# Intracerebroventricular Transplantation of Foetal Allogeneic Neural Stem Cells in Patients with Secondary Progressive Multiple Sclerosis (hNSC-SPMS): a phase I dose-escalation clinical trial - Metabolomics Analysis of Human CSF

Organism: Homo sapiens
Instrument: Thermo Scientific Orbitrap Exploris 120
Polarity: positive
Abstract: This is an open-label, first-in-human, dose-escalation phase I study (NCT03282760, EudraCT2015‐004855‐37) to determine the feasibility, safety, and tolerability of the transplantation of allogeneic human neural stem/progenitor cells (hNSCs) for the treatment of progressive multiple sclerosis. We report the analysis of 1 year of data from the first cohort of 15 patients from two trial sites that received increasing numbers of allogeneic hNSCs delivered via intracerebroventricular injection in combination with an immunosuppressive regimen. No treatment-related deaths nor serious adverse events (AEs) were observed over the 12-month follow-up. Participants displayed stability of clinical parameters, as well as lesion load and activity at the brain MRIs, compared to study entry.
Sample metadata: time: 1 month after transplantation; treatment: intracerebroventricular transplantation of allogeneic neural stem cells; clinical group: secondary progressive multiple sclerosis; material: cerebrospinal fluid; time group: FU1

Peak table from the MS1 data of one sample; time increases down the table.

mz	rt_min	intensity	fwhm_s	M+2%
153.1274	2.21	4.9e4	2	-
496.3399	2.21	4.9e4	4	-
286.1440	2.21	4.3e4	1	-
413.2875	2.22	5.5e5	1	-
375.0773	2.22	2.0e5	2	-
435.0554	2.22	1.4e5	2	-
481.0608	2.22	9.2e4	2	-
373.2948	2.22	9.1e4	2	-
407.8475	2.22	7.3e4	3	-
183.1379	2.22	4.7e4	2	-
221.0995	2.22	3.9e4	2	-
783.1865	2.22	2.7e5	4	-
372.8818	2.22	9.0e4	4	-
90.0083	2.22	6.7e4	2	-
188.0921	2.23	6.6e5	1	-
114.0735	2.23	5.5e5	1	-
167.0554	2.23	1.7e5	2	-
201.1849	2.23	9.7e4	1	-
209.9460	2.23	6.4e4	5	-
189.0917	2.23	6.1e4	1	-
809.0843	2.23	4.5e4	1	-
313.2374	2.23	4.1e4	3	-
179.1067	2.23	2.3e5	1	-
149.0448	2.23	1.3e5	1	-
158.0964	2.23	8.8e4	9	-
440.8693	2.23	8.2e4	5	-
371.2773	2.23	4.1e4	2	-
459.3295	2.23	4.1e4	2	-
250.1186	2.24	1.7e5	1	-
137.1326	2.24	1.7e5	1	-
305.1723	2.24	1.5e5	1	-
323.1466	2.24	2.6e5	1	-
353.2299	2.24	1.2e5	4	-
333.0651	2.24	6.2e4	1	-
269.1384	2.24	5.6e4	2	-
411.2718	2.25	1.4e5	3	-
360.2146	2.25	4.6e4	2	-
301.1646	2.25	4.0e4	1	-
212.2009	2.25	3.8e5	1	-
451.2094	2.25	3.2e5	1	-
369.2612	2.25	3.1e5	2	-
423.1991	2.25	1.7e5	1	-
329.2687	2.25	1.3e5	2	-
503.0871	2.25	6.5e4	3	-
256.2271	2.25	4.2e4	1	-
94.0452	2.25	4.0e4	11	-
407.1830	2.25	5.0e5	1	-
77.9987	2.25	5.9e4	1	-
85.0762	2.26	7.0e5	2	-
124.0871	2.26	5.6e5	1	-
113.0711	2.26	5.3e5	1	-
83.0605	2.26	4.6e5	1	-
128.1184	2.26	2.8e5	2	-
281.1383	2.26	2.5e5	1	-
126.1027	2.26	2.1e5	2	-
140.0819	2.26	2.0e5	2	-
87.0918	2.26	1.9e5	1	-
110.0714	2.26	1.6e5	2	-
111.0918	2.26	1.5e5	2	-
505.0870	2.26	1.4e5	4	-
153.1135	2.26	1.1e5	2	-
163.0978	2.26	9.7e4	2	-
123.0792	2.26	7.9e4	2	-
179.0927	2.26	7.5e4	1	-
243.0838	2.26	6.2e4	1	-
165.1135	2.26	4.8e4	2	-
166.0975	2.26	4.7e4	2	-
525.1623	2.26	3.8e4	2	-
257.1148	2.27	3.3e5	1	-
235.1329	2.27	1.8e5	1	-
371.3268	2.27	8.8e4	2	-
139.9633	2.27	5.3e4	2	-
112.5194	2.27	4.0e4	2	-
224.0633	2.27	7.1e5	1	-
299.0618	2.27	6.6e5	1	-
135.0030	2.27	3.7e5	1	-
281.0510	2.27	2.8e5	1	-
159.9692	2.27	2.7e5	2	-
322.0777	2.27	2.4e5	1	-
338.0738	2.27	2.3e5	2	-
304.8943	2.27	2.3e5	5	-
782.5679	2.27	2.1e5	1	-
369.0123	2.27	1.9e5	1	-
180.9898	2.27	1.8e5	2	-
339.0719	2.27	1.7e5	2	-
140.0683	2.27	1.6e5	1	-
390.9944	2.27	1.5e5	1	-
315.0931	2.27	1.4e5	1	-
186.9810	2.27	1.3e5	2	-
300.0609	2.27	1.1e5	1	-
410.0155	2.27	1.0e5	1	-
833.6511	2.27	9.7e4	3	-
288.2534	2.27	9.4e4	1	-
835.6027	2.27	9.3e4	1	-
301.0586	2.27	8.5e4	1	-
393.3089	2.27	8.1e4	2	-
338.1087	2.27	7.4e4	1	-
181.9882	2.27	7.0e4	1	-
80.9479	2.27	7.0e4	1	-
138.9954	2.27	7.0e4	2	-
300.0782	2.27	6.9e4	1	-
458.9819	2.27	6.9e4	1	-
410.0389	2.27	6.8e4	1	-
766.5730	2.27	6.7e4	3	-
183.9856	2.27	6.7e4	1	-
818.6041	2.27	6.5e4	1	-
768.5886	2.27	6.4e4	1	-
845.1128	2.27	5.8e4	3	-
807.6356	2.27	5.2e4	6	-
200.0005	2.27	5.2e4	1	-
201.9910	2.27	5.0e4	2	-
836.6702	2.27	4.4e4	2	-
794.6055	2.27	3.9e4	4	-
91.5047	2.27	3.8e4	7	-
236.1104	2.28	3.1e5	1	-
170.0964	2.28	2.0e5	2	-
327.2531	2.28	1.6e5	3	-
332.1196	2.28	1.6e5	1	-
329.2299	2.28	1.4e5	1	-
252.1201	2.28	7.2e4	1	-
434.3057	2.28	5.1e4	5	-
840.1581	2.28	4.3e4	4	-
179.1543	2.28	1.9e5	1	-
433.0474	2.28	1.2e5	1	-
307.1879	2.28	1.2e5	2	-
857.1861	2.28	8.8e4	3	72
345.2636	2.28	5.2e4	2	-
207.0175	2.28	5.1e4	7	-
217.1620	2.28	3.9e4	3	-
912.1978	2.29	1.1e5	7	73
402.3578	2.29	7.4e4	4	-
415.0367	2.29	7.3e4	3	-
237.1849	2.29	5.8e4	2	-
852.2298	2.29	5.1e4	2	-
853.2307	2.29	4.8e4	2	-
841.1578	2.29	3.8e4	6	-
361.2326	2.29	3.5e5	1	-
299.2581	2.29	2.2e5	1	-
429.2201	2.29	1.6e5	1	-
281.2475	2.29	1.2e5	1	-
277.1774	2.29	1.1e5	2	-
497.2077	2.29	7.5e4	1	-
100.5101	2.29	5.1e4	9	-
636.1125	2.29	5.0e4	1	-
339.2506	2.29	4.7e4	1	-
112.5198	2.29	4.2e4	2	-
847.1117	2.29	4.1e4	3	-
264.0354	2.29	6.6e5	1	-
391.0912	2.29	4.3e5	1	-
284.5486	2.29	2.8e5	1	-
876.5708	2.29	1.5e5	2	-
435.0551	2.29	1.4e5	1	-
481.0607	2.29	1.4e5	1	-
265.0336	2.29	9.9e4	1	-
512.9981	2.29	9.7e4	1	-
641.0677	2.29	5.6e4	1	-
495.0219	2.29	4.0e4	3	-
850.5551	2.29	4.0e4	2	-
558.1348	2.30	5.6e5	1	-
195.1016	2.30	2.5e5	1	-
523.0977	2.30	2.1e5	1	29
560.1316	2.30	2.0e5	2	-
199.1693	2.30	1.2e5	1	-
111.5221	2.30	9.0e4	7	-
77.9988	2.30	5.8e4	5	-
111.1170	2.30	5.1e4	2	-
505.1812	2.30	4.9e4	1	-
209.1536	2.30	5.3e5	1	-
182.0093	2.30	2.5e5	1	-
99.0139	2.30	1.3e5	5	-
90.0084	2.30	9.5e4	2	-
110.5188	2.30	6.7e4	4	-
299.0618	2.31	2.7e5	2	-
225.0429	2.31	1.5e5	1	-
205.0171	2.31	1.4e5	7	-
491.0859	2.31	1.2e5	1	-
324.3261	2.31	1.1e5	2	-
248.0590	2.31	9.0e4	2	-
281.0509	2.31	8.4e4	2	-
163.9905	2.31	5.7e4	6	-
300.0611	2.31	4.6e4	1	-
315.0931	2.31	4.4e5	1	-
509.0740	2.31	3.6e5	1	15
355.0700	2.31	2.7e5	2	15
83.0605	2.31	2.6e5	1	-
260.0182	2.31	1.1e5	1	-
503.0660	2.31	1.0e5	1	-
322.0777	2.31	8.7e4	2	-
280.5315	2.31	6.2e4	1	-
510.1679	2.31	5.5e4	1	-
519.0297	2.31	5.4e4	1	-
373.0805	2.31	5.2e4	3	-
473.0399	2.32	2.7e5	1	20
347.1830	2.32	2.0e5	1	-
691.0444	2.32	7.7e4	1	-
468.0846	2.32	5.3e4	1	-
915.1962	2.32	4.0e4	10	-
291.1956	2.32	6.5e5	1	-
644.1901	2.32	5.6e5	2	29
276.1595	2.32	4.2e5	1	-
113.0711	2.32	3.3e5	2	-
124.0870	2.32	3.1e5	2	-
595.1373	2.32	2.1e5	2	33
451.0580	2.32	1.8e5	1	17
253.1799	2.32	8.1e4	1	-
972.1648	2.32	4.8e4	3	66
485.1127	2.33	4.1e5	1	-
463.1308	2.33	1.5e5	2	-
105.9537	2.33	9.5e4	4	-
480.1574	2.33	6.3e4	2	-
792.2470	2.33	5.5e4	6	-
649.1455	2.33	1.8e5	3	31
427.0887	2.33	9.6e4	1	-
717.1327	2.33	7.8e4	3	-
382.0713	2.33	7.6e4	2	-
90.0084	2.33	7.0e4	2	-
671.1277	2.33	4.2e4	3	-
357.0493	2.34	3.5e5	1	-
123.9645	2.34	2.3e5	4	-
103.9555	2.34	2.2e5	4	-
926.2492	2.34	1.9e5	4	68
327.2143	2.34	1.8e5	10	-
359.0462	2.34	7.8e4	1	-
361.5581	2.34	7.0e4	3	-
358.0483	2.34	6.3e4	2	-
359.0285	2.34	5.6e4	1	-
797.2022	2.34	5.4e4	6	-
649.1249	2.34	4.7e4	2	-
717.1938	2.34	4.1e4	2	-
521.1183	2.34	3.8e4	4	-
332.3313	2.34	7.3e5	5	-
407.1830	2.34	5.5e5	1	-
790.2483	2.34	1.2e5	5	-
465.1100	2.34	1.0e5	1	-
509.0741	2.34	7.0e4	2	-
653.1248	2.34	6.1e4	2	-
716.1935	2.34	5.3e4	3	-
555.0795	2.34	5.1e4	1	-
931.2048	2.34	4.3e5	4	70
449.1639	2.35	3.4e5	1	-
171.0950	2.35	1.6e5	1	-
304.8944	2.35	1.4e5	6	-
393.2613	2.35	9.3e4	4	-
709.0914	2.35	9.1e4	3	45
372.8818	2.35	6.9e4	5	-
442.2589	2.35	4.1e5	1	-
113.0711	2.35	3.9e5	1	-
124.0870	2.35	3.4e5	1	-
397.2010	2.35	3.0e5	1	-
440.2433	2.35	1.6e5	1	-
309.2061	2.35	1.2e5	1	-
935.2032	2.35	9.6e4	4	-
435.1569	2.35	8.6e4	1	-
263.1279	2.35	8.5e4	1	-
319.2244	2.35	5.8e4	7	-
95.0605	2.35	4.3e4	2	-
333.3346	2.36	2.0e5	5	-
795.2039	2.36	1.4e5	6	-
197.1536	2.36	8.8e4	1	-
431.2981	2.36	7.6e4	1	-
939.5965	2.36	4.6e4	3	-
918.1538	2.36	4.1e4	5	-
209.1536	2.37	4.5e5	1	-
638.1095	2.37	2.1e5	1	-
387.2718	2.37	1.7e5	1	-
579.1057	2.37	7.3e4	3	-
580.1059	2.37	4.9e4	3	-
556.8602	2.37	4.0e4	5	-
113.0711	2.37	4.0e5	1	-
124.0870	2.37	3.3e5	1	-
343.2455	2.37	3.0e5	1	-
83.0605	2.37	2.2e5	1	-
243.1355	2.37	1.5e5	1	-
211.1094	2.37	9.9e4	1	-
101.0711	2.37	7.9e4	3	-
179.0927	2.37	5.1e4	2	-
338.2902	2.37	4.8e4	1	-
917.1531	2.37	4.0e4	5	-
289.1540	2.38	6.8e5	1	-
299.2193	2.38	4.1e5	1	-
249.1850	2.38	4.0e5	1	-
330.1805	2.38	8.6e4	1	-
420.8851	2.38	8.3e4	8	-
277.2374	2.38	6.2e4	1	-
440.8694	2.38	5.8e4	6	-
312.2299	2.38	4.3e4	1	-
141.1023	2.38	4.1e4	9	-
103.9555	2.38	2.8e5	4	-
241.1774	2.38	2.6e5	1	-
105.9537	2.38	1.3e5	4	-
540.8897	2.38	1.0e5	6	-
145.9792	2.38	1.0e5	6	-
352.8976	2.38	8.5e4	13	-
472.9021	2.38	8.4e4	8	-
762.1808	2.38	7.4e4	2	43
488.8726	2.38	5.2e4	7	-
147.9774	2.38	5.1e4	9	-
343.2245	2.38	4.5e4	1	-
441.0666	2.38	4.2e4	2	-
235.1693	2.38	4.6e5	1	-
381.2612	2.38	1.2e5	1	-
608.8773	2.38	8.9e4	7	-
745.1545	2.38	8.1e4	2	56
577.1059	2.38	8.0e4	1	-
835.1241	2.38	6.7e4	2	51
407.1829	2.38	5.0e4	1	-
647.3923	2.38	4.5e4	3	-
559.1316	2.39	3.8e5	3	-
487.0920	2.39	3.7e5	1	15
277.1799	2.39	8.9e4	1	-
727.1436	2.39	5.3e4	2	42
349.2350	2.39	4.2e4	2	-
427.2207	2.39	4.1e4	12	-
637.1091	2.39	4.1e5	2	-
357.3000	2.39	4.1e5	1	-
204.1383	2.39	3.0e5	1	-
639.1062	2.39	1.5e5	2	-
339.2894	2.39	9.3e4	1	-
632.1541	2.39	7.8e4	1	-
375.3107	2.39	7.1e4	1	-
257.2111	2.39	4.9e4	1	-
498.9015	2.40	3.3e5	6	-
465.2801	2.40	2.1e5	1	-
838.8386	2.40	5.3e4	4	-
135.0030	2.40	4.4e5	1	-
365.1360	2.40	4.3e5	2	-
216.9227	2.40	2.4e5	13	-
427.0678	2.40	2.0e5	1	-
335.2194	2.40	5.8e4	3	-
80.9480	2.40	5.6e4	1	-
431.9174	2.40	4.9e4	6	-
600.9884	2.40	4.3e4	1	-
683.0441	2.40	4.1e4	1	-
173.0784	2.40	3.8e4	2	-
298.0819	2.41	6.3e5	2	9
406.1385	2.41	5.5e5	1	15
149.0448	2.41	4.8e5	2	-
294.9389	2.41	4.1e5	7	-
443.0312	2.41	4.0e5	1	18
415.0874	2.41	3.4e5	1	-
190.0714	2.41	3.4e5	2	-
809.5869	2.41	3.1e5	2	-
433.0756	2.41	2.2e5	1	-
566.8890	2.41	2.2e5	6	-
741.1958	2.41	2.1e5	1	-
270.9777	2.41	2.1e5	1	-
465.0132	2.41	1.6e5	1	-
634.8765	2.41	1.4e5	4	-
782.5680	2.41	1.1e5	1	-
834.5992	2.41	1.1e5	2	-
547.0702	2.41	9.4e4	1	-
743.1946	2.41	8.4e4	1	-
396.0702	2.41	7.8e4	1	-
393.1052	2.41	7.3e4	1	-
770.8514	2.41	7.0e4	4	-
168.0550	2.41	6.8e4	3	-
375.0950	2.41	4.9e4	1	-
406.9526	2.41	4.7e4	5	-
474.9402	2.41	4.6e4	6	-
136.0482	2.41	4.4e4	1	-
818.6035	2.41	4.3e4	1	-
766.5722	2.41	4.2e4	2	-
322.2717	2.41	4.1e4	1	-
445.2564	2.41	8.8e4	1	-
434.1695	2.41	5.7e4	1	-
313.2349	2.41	5.3e4	1	-
338.1090	2.41	4.6e4	1	-
373.2948	2.42	4.1e5	1	-
463.2644	2.42	3.9e5	1	-
390.3216	2.42	3.0e5	1	-
407.1016	2.42	1.6e5	1	-
599.2396	2.42	1.3e5	1	-
69.0447	2.42	8.6e4	3	-
242.5325	2.42	8.5e4	2	-
667.2262	2.42	5.7e4	1	-
82.0526	2.42	4.4e4	2	-
383.2041	2.42	5.9e5	1	-
239.0950	2.42	3.7e5	1	-
221.0844	2.42	2.0e5	1	-
367.2454	2.42	1.2e5	1	-
361.2222	2.42	8.8e4	1	-
556.0798	2.42	6.3e4	2	-
110.5219	2.43	1.0e5	2	-
841.1563	2.43	6.2e4	1	-
445.3135	2.43	5.2e4	1	-
547.0590	2.43	1.6e5	1	-
631.0777	2.43	1.6e5	1	-
717.2299	2.43	8.5e4	1	-
539.1291	2.44	5.8e5	1	-
521.1185	2.44	4.3e5	1	-
727.1417	2.44	8.1e4	1	-
73.0465	2.44	6.9e4	2	-
465.1276	2.44	2.1e5	3	-
729.2298	2.45	4.5e5	4	-
322.0778	2.45	3.8e5	4	-
224.0670	2.45	2.9e5	3	-
673.1711	2.45	2.1e5	3	-
694.1424	2.45	1.8e5	3	-
300.0611	2.45	1.3e5	3	-
145.9792	2.45	9.7e4	3	-
